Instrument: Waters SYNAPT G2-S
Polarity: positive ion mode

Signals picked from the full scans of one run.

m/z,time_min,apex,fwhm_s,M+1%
466.3481,6.27,3.9e2,60,-
423.1619,6.27,3.9e2,57,-
193.1454,6.27,3.5e2,69,-
313.3224,6.27,3.4e2,15,-
335.1274,6.27,3.0e2,49,-
743.5276,6.27,2.2e2,28,-
555.2379,6.32,5.1e2,48,-
827.6361,6.32,4.8e2,37,-
351.1403,6.32,4.5e2,28,-
523.3008,6.32,4.2e2,32,-
747.5626,6.32,3.2e2,37,-
410.1866,6.32,3.1e2,24,-
719.5166,6.40,3.9e2,65,-
824.5609,6.40,3.6e2,25,-
177.1264,6.40,3.6e2,40,-
318.2782,6.40,3.4e2,40,-
287.2426,6.40,2.7e2,40,-
816.6342,6.46,5.2e2,40,-
360.9571,6.46,5.0e2,24,-
833.6719,6.46,4.2e2,20,-
815.6157,6.46,4.0e2,94,-
272.1601,6.46,4.0e2,57,-
351.1020,6.46,4.0e2,25,-
338.9647,6.46,3.6e2,65,-
211.1829,6.46,3.3e2,24,-
776.6210,6.46,3.0e2,28,-
477.2989,6.54,5.1e2,72,-
367.1552,6.54,4.6e2,20,-
561.3741,6.54,3.8e2,33,-
706.5029,6.54,3.7e2,37,-
703.4960,6.54,3.6e2,25,-
615.3978,6.60,6.2e2,73,-
837.6023,6.60,5.7e2,154,-
664.4647,6.60,5.4e2,25,-
608.3836,6.60,4.8e2,98,-
805.6501,6.60,4.1e2,57,-
427.3870,6.60,3.7e2,77,-
179.0352,6.68,7.0e2,65,-
773.5865,6.68,6.5e2,105,-
760.5785,6.68,5.8e2,44,-
787.5884,6.68,5.2e2,35,-
477.2917,6.68,4.0e2,20,-
775.5813,6.68,3.8e2,37,-
312.3654,6.68,3.5e2,20,-
393.2083,6.68,3.3e2,33,-
717.3616,6.68,3.3e2,62,-
410.1834,6.68,3.2e2,44,-
415.2508,6.74,5.4e2,204,-
368.8615,6.74,4.3e2,52,-
370.8573,6.74,3.0e2,20,-
759.5546,6.80,5.8e2,37,-
731.5273,6.80,4.3e2,207,-
803.6622,6.80,4.2e2,25,-
214.9541,6.80,3.8e2,125,-
732.5418,6.80,3.8e2,114,-
181.0333,6.80,3.8e2,37,-
439.1709,6.80,3.4e2,44,-
483.2211,6.88,6.1e2,52,-
696.6474,6.88,3.3e2,48,-
705.5101,6.88,2.5e2,20,-
351.1409,6.94,5.6e2,72,-
836.5941,6.94,5.5e2,37,-
178.1229,6.94,3.6e2,62,-
379.1358,7.02,6.9e2,110,-
745.5446,7.02,6.8e2,52,-
170.1373,7.02,5.9e2,49,-
312.3610,7.02,5.7e2,42,-
653.3609,7.02,5.5e2,21,-
363.1635,7.02,4.8e2,60,-
325.2089,7.02,4.8e2,85,-
176.1069,7.02,4.0e2,57,-
719.5134,7.02,3.8e2,49,-
459.2853,7.02,3.8e2,37,-
710.2004,7.02,3.3e2,33,-
166.0863,7.07,7.0e2,44,-
811.6028,7.07,6.9e2,24,-
804.6384,7.07,6.8e2,49,-
347.1720,7.07,6.4e2,45,-
527.2454,7.07,6.3e2,126,-
195.1122,7.07,6.1e2,24,-
761.6000,7.07,6.0e2,325,-
348.1565,7.07,5.8e2,24,-
731.5358,7.07,5.5e2,65,-
439.1988,7.07,5.2e2,28,-
607.3878,7.07,5.1e2,24,-
120.1019,7.07,4.8e2,45,-
212.1636,7.07,4.7e2,25,-
185.1651,7.07,4.7e2,40,-
283.1713,7.07,4.5e2,32,-
237.1583,7.07,4.4e2,45,-
790.5912,7.07,4.3e2,69,-
838.6040,7.07,4.0e2,24,-
379.1929,7.07,3.8e2,49,-
319.1370,7.07,3.8e2,45,-
593.4504,7.07,3.8e2,44,-
678.4703,7.07,3.0e2,33,-
349.1844,7.15,6.9e2,216,-
324.2002,7.15,6.5e2,40,-
371.3249,7.15,6.3e2,122,-
828.6504,7.15,6.2e2,159,-
